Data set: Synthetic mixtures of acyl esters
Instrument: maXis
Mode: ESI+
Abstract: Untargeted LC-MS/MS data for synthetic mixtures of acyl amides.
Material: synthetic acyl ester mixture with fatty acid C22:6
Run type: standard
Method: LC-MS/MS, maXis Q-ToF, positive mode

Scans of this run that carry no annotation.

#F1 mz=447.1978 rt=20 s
147.0417 = 76
147.0805 = 103
149.0591 = 120
159.0783 = 126
167.0879 = 74
173.0968 = 74
181.0461 = 66
187.0717 = 67
189.0922 = 103
191.0668 = 92
197.0921 = 68
205.0852 = 146
219.0625 = 92
251.0855 = 70
261.0783 = 65
345.1335 = 80
371.1181 = 69
399.1405 = 116
401.1563 = 339
429.1881 = 210
445.1801 = 407
447.1987 = 999

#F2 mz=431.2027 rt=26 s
147.0802 = 80
160.0838 = 79
163.0393 = 78
196.9530 = 78
221.0750 = 178
231.0969 = 170
232.1004 = 78
249.0961 = 156
255.0501 = 91
267.1092 = 192
269.1136 = 86
275.0854 = 175
293.0903 = 164
294.0919 = 101
295.0930 = 97
311.1031 = 98
383.1469 = 103
385.1617 = 110
413.1899 = 194
415.2035 = 88
429.1869 = 400
431.2043 = 999

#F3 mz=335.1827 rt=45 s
145.0634 = 108
149.0581 = 62
159.0784 = 80
161.0591 = 85
161.0937 = 91
163.0735 = 106
165.0547 = 66
171.0758 = 82
175.0762 = 54
185.0924 = 54
197.0884 = 54
201.0885 = 57
203.1070 = 77
206.0958 = 57
219.1002 = 63
261.1092 = 999
262.1101 = 188
263.1229 = 53
335.1803 = 210

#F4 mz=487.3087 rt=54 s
213.1635 = 77
245.1532 = 73
337.2498 = 54
355.2632 = 999
356.2674 = 300
357.2707 = 47
373.2732 = 107

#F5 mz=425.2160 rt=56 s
145.0987 = 50
147.0789 = 50
147.1152 = 50
155.0830 = 47
157.0997 = 46
159.0798 = 51
159.1154 = 81
183.1166 = 42
185.1319 = 43
199.1474 = 41
213.1622 = 106
241.1941 = 57
245.1511 = 73
247.1670 = 40
337.2579 = 42
338.2567 = 43
355.2632 = 999
356.2674 = 294
373.2753 = 99

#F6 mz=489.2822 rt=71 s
145.0979 = 17
147.1145 = 15
149.0939 = 20
159.0779 = 16
163.0744 = 14
179.0746 = 25
205.0877 = 22
219.0671 = 15
233.0522 = 15
233.1146 = 20
251.1628 = 16
261.1105 = 20
279.1552 = 41
375.2122 = 24
376.2152 = 18
403.2097 = 109
404.2153 = 55
413.1956 = 15
415.2095 = 45
471.2709 = 28
487.2672 = 63
489.2820 = 999

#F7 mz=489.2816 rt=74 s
147.0771 = 12
149.0583 = 9
161.0951 = 9
163.0371 = 10
187.0743 = 13
205.0849 = 15
233.1175 = 15
235.0987 = 23
251.1587 = 11
261.1095 = 23
279.1551 = 44
375.2219 = 15
403.2076 = 120
404.2126 = 45
413.1984 = 11
415.1768 = 11
415.2090 = 31
417.2305 = 13
471.2668 = 19
472.2743 = 9
487.2625 = 20
489.2820 = 999

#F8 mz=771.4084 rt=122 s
175.0737 = 79
219.0982 = 56
245.1135 = 56
341.1411 = 61
351.1566 = 297
352.1601 = 85
353.1723 = 109
355.1886 = 128
379.1883 = 629
380.1889 = 105
381.2016 = 147
383.2201 = 515
384.2222 = 130
395.1846 = 58
397.1982 = 999
398.2014 = 261
399.2122 = 177
411.1843 = 63
411.2095 = 58
413.1910 = 142
415.1669 = 80
415.2085 = 195

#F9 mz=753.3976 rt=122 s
201.0904 = 46
285.1114 = 66
351.1562 = 215
379.1880 = 999
380.1911 = 262
381.2057 = 237
383.2195 = 507
384.2205 = 56
395.2096 = 63
397.1995 = 706
398.1998 = 158
399.2070 = 64

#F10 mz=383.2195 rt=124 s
145.0649 = 42
149.0590 = 76
154.9833 = 41
155.0864 = 60
161.0976 = 51
167.0853 = 76
171.1162 = 44
175.1122 = 41
177.0898 = 59
261.0997 = 53
311.1608 = 62
381.2052 = 369
383.2203 = 999

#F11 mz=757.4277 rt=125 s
245.0791 = 42
259.1295 = 100
297.1443 = 122
311.1612 = 99
351.1573 = 70
355.1863 = 53
369.2027 = 135
379.1866 = 127
381.2041 = 668
382.2051 = 172
383.2188 = 999
384.2218 = 245
385.2003 = 180
395.2188 = 191
396.2235 = 60
397.1989 = 811
398.2049 = 184
399.2121 = 189

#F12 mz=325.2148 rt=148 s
145.1014 = 63
147.0794 = 52
152.0609 = 708
153.0692 = 881
154.0731 = 86
155.0840 = 105
157.0989 = 97
167.0828 = 71
168.0568 = 151
169.0637 = 115
169.1005 = 113
171.0779 = 95
175.0154 = 114
179.0844 = 63
183.1162 = 103
197.1353 = 122
215.0249 = 426
228.0922 = 304
229.0999 = 275
233.0357 = 999
251.0465 = 721
252.0487 = 114

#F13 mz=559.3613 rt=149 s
145.1000 = 44
151.0752 = 103
159.1149 = 51
161.1311 = 44
169.0848 = 94
209.1342 = 46
227.1428 = 53
245.1531 = 86
247.1682 = 68
255.2117 = 40
273.1823 = 41
319.2415 = 50
327.0792 = 44
337.2535 = 62
355.2625 = 999
356.2652 = 272
557.3093 = 43

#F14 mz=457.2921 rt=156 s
145.0614 = 49
145.1001 = 71
157.1061 = 52
161.0611 = 49
163.0736 = 52
167.0728 = 71
179.0645 = 61
181.1036 = 51
185.0935 = 58
191.0676 = 59
199.1118 = 48
225.0952 = 48
235.0889 = 55
379.1869 = 52
381.2069 = 52
395.2484 = 87
396.2664 = 47
415.2094 = 74
454.2713 = 92
455.2447 = 110
455.2743 = 199
457.2927 = 999

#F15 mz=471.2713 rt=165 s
155.0817 = 62
159.0812 = 103
163.0756 = 50
163.1097 = 52
175.0731 = 76
183.0781 = 52
194.0896 = 92
203.1042 = 60
205.0825 = 64
215.1067 = 52
229.1211 = 54
261.1470 = 81
271.0959 = 54
275.1548 = 50
379.1874 = 75
397.1980 = 491
398.2031 = 82
399.2108 = 68
427.2460 = 145
453.2652 = 174
469.2557 = 221
471.2736 = 999

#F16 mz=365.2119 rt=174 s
145.1011 = 999
146.0997 = 510
149.1309 = 386
155.0844 = 797
157.1027 = 818
159.1157 = 643
161.1203 = 441
171.1172 = 420
172.1190 = 476
173.1328 = 849
183.1177 = 386
185.0962 = 549
185.1319 = 514
186.1330 = 326
213.1599 = 514
229.0721 = 364
229.1227 = 360
289.1024 = 334
327.2294 = 579
349.2133 = 553

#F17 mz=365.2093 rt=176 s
145.1005 = 194
149.1317 = 150
155.0822 = 167
157.0977 = 205
159.1209 = 118
169.1012 = 160
181.0997 = 121
197.1017 = 158
197.1327 = 118
269.1513 = 162
325.2163 = 132
349.2164 = 103
363.1848 = 133
365.2100 = 999

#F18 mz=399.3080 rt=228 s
145.0985 = 58
147.0814 = 55
147.1157 = 64
149.0946 = 31
151.0812 = 48
155.0830 = 84
157.0673 = 37
157.1036 = 59
159.1175 = 54
161.1320 = 45
167.0706 = 40
169.1005 = 85
171.1157 = 85
173.1319 = 32
181.1039 = 39
183.1172 = 46
189.1289 = 32
195.1171 = 119
199.0702 = 32
207.1112 = 44
356.2584 = 50
399.3074 = 999

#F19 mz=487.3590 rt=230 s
151.0760 = 38
155.0851 = 36
156.0859 = 35
159.1189 = 62
169.1030 = 48
173.0912 = 37
175.1126 = 58
183.1157 = 40
193.1015 = 39
197.0766 = 37
197.1296 = 36
217.0857 = 34
411.2125 = 52
413.2461 = 41
485.2889 = 113
487.3602 = 999

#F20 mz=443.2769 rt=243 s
149.0559 = 45
161.0591 = 43
169.0984 = 71
231.0985 = 998
232.1048 = 118
245.1142 = 151
246.1172 = 62
440.2819 = 84
441.2944 = 67
443.2779 = 999

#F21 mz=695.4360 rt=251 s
351.2190 = 70
367.1940 = 999
368.1970 = 266
369.2248 = 90
385.2036 = 100

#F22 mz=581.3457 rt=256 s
145.1003 = 89
146.1029 = 72
147.0793 = 59
149.0988 = 67
157.1014 = 156
159.0749 = 64
159.1147 = 57
163.0725 = 62
183.1137 = 92
185.1293 = 75
187.1124 = 111
193.0911 = 66
207.1119 = 60
221.0772 = 184
337.1786 = 65
397.1992 = 761
398.2006 = 277
399.2118 = 175
509.2635 = 66
579.3350 = 74
579.3671 = 71
581.3460 = 999

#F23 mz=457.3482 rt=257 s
145.1009 = 64
147.0813 = 181
181.1550 = 64
197.1289 = 56
211.1084 = 71
241.0828 = 57
329.1345 = 56
455.2688 = 84
457.3501 = 999

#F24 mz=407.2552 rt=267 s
173.0976 = 19
365.2074 = 196
366.2118 = 44
407.2550 = 999

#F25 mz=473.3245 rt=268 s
145.1010 = 43
147.0810 = 49
147.1169 = 50
157.1014 = 71
159.1132 = 45
171.1172 = 82
173.1334 = 63
175.1087 = 57
185.1341 = 47
189.1304 = 42
191.0669 = 999
192.0710 = 182
473.3251 = 610

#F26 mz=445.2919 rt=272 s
163.0797 = 49
171.1197 = 60
191.0673 = 999
192.0698 = 115
199.1117 = 44
249.1159 = 41
443.3326 = 154
445.2935 = 854

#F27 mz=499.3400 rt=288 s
145.1015 = 169
147.0801 = 104
153.1270 = 114
155.0864 = 153
157.1008 = 189
169.0998 = 177
171.1157 = 205
173.1312 = 103
185.1356 = 185
197.1314 = 88
199.1459 = 111
213.1616 = 92
221.1300 = 131
227.1780 = 143
265.1950 = 108
266.1909 = 81
291.2108 = 123
309.2180 = 102
325.2125 = 85
326.2205 = 112
327.2343 = 117
499.3426 = 999

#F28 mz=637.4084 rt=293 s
147.0810 = 42
147.1202 = 28
159.1150 = 35
161.0962 = 30
163.0770 = 24
169.1010 = 41
181.1005 = 44
183.1183 = 28
189.1272 = 23
193.0918 = 29
197.1295 = 24
209.1284 = 37
221.1239 = 29
245.1149 = 37
325.2195 = 27
357.2822 = 45
365.2141 = 25
379.1877 = 29
397.1953 = 30
455.3170 = 36
635.3984 = 52
637.4104 = 999

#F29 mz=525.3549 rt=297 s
147.0798 = 15
151.0760 = 29
155.0837 = 23
165.0907 = 19
175.0741 = 17
177.0870 = 14
209.1329 = 19
211.1099 = 15
229.1222 = 15
245.1154 = 188
246.1210 = 20
287.1785 = 16
315.1949 = 39
365.2148 = 15
367.2226 = 30
409.2689 = 49
425.2667 = 15
453.2655 = 41
522.3289 = 38
523.3481 = 46
523.6133 = 15
525.3557 = 999

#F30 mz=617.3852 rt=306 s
147.0784 = 338
157.0983 = 675
167.0845 = 394
169.1017 = 404
173.0943 = 479
183.1164 = 417
185.0969 = 275
197.0981 = 390
211.1139 = 273
223.1409 = 277
231.0962 = 451
239.1409 = 324
325.2149 = 366
393.9746 = 382
455.9830 = 370
475.9887 = 279
477.9891 = 328
540.0065 = 999
543.3273 = 269
558.0142 = 791
615.3710 = 396
617.3848 = 445

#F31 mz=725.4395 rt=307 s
145.1024 = 69
147.0800 = 118
155.0856 = 67
157.1026 = 95
159.1145 = 74
169.0977 = 66
173.0956 = 74
185.1337 = 91
253.1235 = 74
271.1332 = 68
273.1602 = 70
337.1781 = 113
365.2058 = 97
367.2194 = 117
381.2007 = 162
383.2195 = 220
397.1973 = 181
398.2001 = 76
399.2077 = 148
651.4252 = 68
723.4285 = 284
725.4378 = 999

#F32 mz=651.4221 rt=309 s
145.1014 = 27
155.0850 = 21
157.1006 = 31
159.1149 = 31
161.0963 = 29
163.1509 = 19
167.0844 = 33
173.0957 = 19
175.1113 = 20
181.0979 = 20
183.1171 = 31
187.1101 = 30
209.1347 = 30
211.1486 = 24
309.1677 = 19
311.1643 = 25
397.1977 = 56
398.2020 = 24
525.3254 = 30
649.3488 = 20
649.4062 = 44
651.4243 = 999

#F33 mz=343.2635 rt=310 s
145.1003 = 999
147.1162 = 719
149.1313 = 255
157.0999 = 454
159.1161 = 660
161.0956 = 192
161.1320 = 517
163.1476 = 204
169.1003 = 252
171.1155 = 414
173.1319 = 705
175.1470 = 340
183.1169 = 215
185.1322 = 300
187.1486 = 374
199.1481 = 273
201.1638 = 352
215.1793 = 243
269.2265 = 334
293.2256 = 281
311.2373 = 380
343.2645 = 687

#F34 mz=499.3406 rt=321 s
191.0675 = 41
231.0988 = 954
232.1022 = 142
245.1131 = 89
497.3238 = 58
499.3399 = 999

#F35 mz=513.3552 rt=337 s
145.1016 = 51
149.1336 = 37
181.1587 = 44
183.1122 = 47
184.1671 = 78
185.1293 = 42
245.1149 = 847
246.1171 = 162
263.2354 = 41
511.3224 = 94
513.3568 = 999

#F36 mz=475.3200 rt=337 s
147.0819 = 148
157.0963 = 60
159.1133 = 79
161.0960 = 57
165.0901 = 999
166.0924 = 76
173.1354 = 55
191.0690 = 79
245.2247 = 58
473.3448 = 225

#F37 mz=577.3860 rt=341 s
149.0559 = 102
159.1187 = 91
161.0943 = 168
169.1010 = 64
171.0788 = 175
181.1008 = 89
183.1162 = 79
185.0947 = 131
189.0883 = 127
197.0782 = 55
203.1055 = 264
213.0902 = 85
221.1470 = 57
231.0994 = 853
232.1080 = 112
249.1124 = 165
297.1460 = 117
365.2078 = 880
366.2119 = 269
367.2244 = 121
575.4107 = 204
577.3852 = 999

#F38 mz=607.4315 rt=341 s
145.1010 = 42
383.2210 = 49
605.4170 = 999

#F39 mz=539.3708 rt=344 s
271.1302 = 861
272.1342 = 154
285.1453 = 133
311.1613 = 36
311.2992 = 40
537.3613 = 118
539.3694 = 999

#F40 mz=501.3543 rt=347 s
155.0845 = 60
231.0994 = 221
232.0998 = 52
499.3404 = 999
501.3590 = 478

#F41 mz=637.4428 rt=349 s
151.0748 = 103
161.0967 = 91
161.1328 = 88
175.1111 = 86
277.2140 = 534
336.2285 = 86
339.1872 = 80
383.2149 = 326
390.2751 = 263
391.2763 = 113
431.2754 = 999
432.2796 = 208
471.3075 = 873
472.3130 = 374
485.3196 = 93
511.3387 = 296
512.3412 = 117
619.4331 = 230
620.4381 = 129
634.4431 = 121
635.4326 = 252
637.4437 = 819

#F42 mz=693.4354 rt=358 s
145.0994 = 24
155.0829 = 18
157.0976 = 17
181.0943 = 17
187.1099 = 17
251.1257 = 219
252.1291 = 53
311.1616 = 23
351.2285 = 24
355.2648 = 35
363.1919 = 32
365.1950 = 229
366.1963 = 62
465.2961 = 182
466.3022 = 57
579.3657 = 239
580.3678 = 97
581.3762 = 29
619.4316 = 17
690.4310 = 15
691.4368 = 61
693.4346 = 999

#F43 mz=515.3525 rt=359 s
149.0952 = 58
149.1311 = 47
159.1164 = 85
161.0944 = 121
177.1265 = 109
187.1108 = 83
205.1220 = 999
206.1241 = 132

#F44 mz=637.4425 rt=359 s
145.0985 = 59
163.0715 = 84
171.1153 = 87
175.1507 = 66
187.1466 = 82
201.1625 = 67
205.0804 = 65
213.1325 = 64
325.1443 = 65
357.2066 = 77
363.1977 = 76
365.2092 = 114
381.2015 = 196
382.2079 = 68
383.2181 = 429
384.2206 = 97
385.1956 = 217
437.2605 = 98
599.3447 = 77
634.4427 = 80
635.4244 = 394
637.4431 = 999

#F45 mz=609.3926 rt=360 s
281.1507 = 275
282.1546 = 48
325.1768 = 211
326.1812 = 48
327.2325 = 54
607.4332 = 999
609.3916 = 379

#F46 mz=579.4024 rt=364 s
311.1615 = 724
312.1669 = 148
325.1778 = 70
367.2235 = 39
576.4115 = 32
577.3920 = 35
579.4033 = 999

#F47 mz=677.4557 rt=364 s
157.0999 = 35
165.0936 = 15
171.0823 = 19
201.0863 = 16
243.1411 = 16
251.1364 = 17
321.1926 = 15
453.2620 = 22
603.4015 = 17
675.4340 = 48
675.4780 = 43
677.4564 = 999

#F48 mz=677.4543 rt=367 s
153.1233 = 40
167.0863 = 43
170.1080 = 42
175.1129 = 60
181.0816 = 48
185.1355 = 42
189.1621 = 51
195.1384 = 50
227.1401 = 54
307.2121 = 45
321.3176 = 54
357.2805 = 161
358.2834 = 57
481.2860 = 47
675.3530 = 40
675.4359 = 63
675.4824 = 42
677.4573 = 999

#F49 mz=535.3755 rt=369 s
161.1328 = 23
223.1262 = 29
323.2560 = 184
324.2558 = 67
351.2291 = 126
352.2289 = 49
532.3925 = 88
533.3404 = 33
533.3784 = 68
535.3761 = 999

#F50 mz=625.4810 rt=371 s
157.1029 = 60
169.0988 = 42
195.1000 = 41
295.1660 = 74
325.2168 = 48
393.9710 = 44
455.9819 = 44
477.9917 = 63
540.0083 = 163
541.0079 = 45
558.0157 = 64
622.0286 = 999
622.4525 = 87
623.0314 = 386
623.4112 = 125

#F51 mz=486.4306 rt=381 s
149.1305 = 34
171.1397 = 32
237.2239 = 35
392.3877 = 49
486.4325 = 999

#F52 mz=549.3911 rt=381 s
161.0923 = 7
163.0734 = 10
185.1319 = 10
239.1628 = 17
321.2413 = 13
351.2297 = 114
352.2340 = 32
353.2424 = 7
546.4104 = 10
547.3655 = 13
549.3925 = 999

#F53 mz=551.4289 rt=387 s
165.0885 = 18
169.1055 = 10
173.1320 = 21
197.1292 = 11
548.3886 = 18
549.3933 = 11
551.4285 = 999

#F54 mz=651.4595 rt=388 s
157.0990 = 63
159.1153 = 89
181.0996 = 52
183.1171 = 57
205.0852 = 129
291.2268 = 56
307.2250 = 51
310.3107 = 78
321.2046 = 113
351.2303 = 60
352.2332 = 61
383.2156 = 51
397.2342 = 53
485.3212 = 184
493.3338 = 107
494.3330 = 58
515.3168 = 55
516.3120 = 56
555.3416 = 60
606.4183 = 50
649.4460 = 999
651.4556 = 273

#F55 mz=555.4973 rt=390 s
149.1323 = 188
151.1494 = 65
153.1264 = 77
163.1493 = 53
165.1649 = 85
219.2138 = 126
226.2164 = 70
237.2207 = 223
247.2427 = 202
248.2469 = 48
255.2331 = 116
263.2311 = 44
265.2525 = 999
266.2559 = 167
483.4562 = 82
484.4636 = 47
501.4695 = 388
502.4698 = 94
519.4784 = 427
520.4820 = 199
552.4314 = 61
553.4401 = 49

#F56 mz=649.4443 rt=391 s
159.0911 = 60
177.0861 = 55
211.1491 = 89
225.1292 = 60
235.1456 = 60
291.2295 = 199
314.3101 = 67
321.1996 = 64
445.2938 = 438
446.2931 = 67
447.2937 = 55
463.2271 = 62
465.3033 = 204
466.3084 = 71
485.3250 = 79
507.3405 = 58
525.3519 = 83
647.2998 = 60
647.4324 = 272
647.5494 = 62
649.4435 = 999

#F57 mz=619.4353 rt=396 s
147.0798 = 45
159.1167 = 50
237.1051 = 49
247.9309 = 55
287.9487 = 62
321.3174 = 61
331.9509 = 115
351.0198 = 45
351.9596 = 97
367.2243 = 129
393.9686 = 201
413.9751 = 141
415.9658 = 87
455.9881 = 136
457.9917 = 48
475.9992 = 271
477.9903 = 448
540.0051 = 999
541.0161 = 116
558.0203 = 257
617.4152 = 79
619.4373 = 517

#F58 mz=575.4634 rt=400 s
145.1027 = 999
226.2204 = 785
321.2379 = 918
573.4198 = 979

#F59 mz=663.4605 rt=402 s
185.0961 = 49
187.1093 = 51
191.0696 = 55
335.2219 = 167
351.2332 = 90
365.2120 = 45
465.2977 = 95
493.3287 = 49
521.3618 = 135
660.4958 = 53
661.4491 = 126
663.4617 = 999

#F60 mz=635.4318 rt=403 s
307.1895 = 86
365.2066 = 106
465.3029 = 117
633.4519 = 999

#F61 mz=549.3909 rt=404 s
153.0516 = 44
165.0910 = 68
239.1650 = 64
240.1664 = 49
546.4028 = 137
547.3146 = 64
547.3806 = 163
547.4255 = 79
549.3915 = 999

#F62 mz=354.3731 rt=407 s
354.3739 = 999

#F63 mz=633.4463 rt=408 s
302.2432 = 44
323.2741 = 36
341.2868 = 21
365.2080 = 429
366.2134 = 123
367.2213 = 151
368.2271 = 19
595.5129 = 20
630.4846 = 77
630.5464 = 20
631.4485 = 21
631.4913 = 47
633.4499 = 999
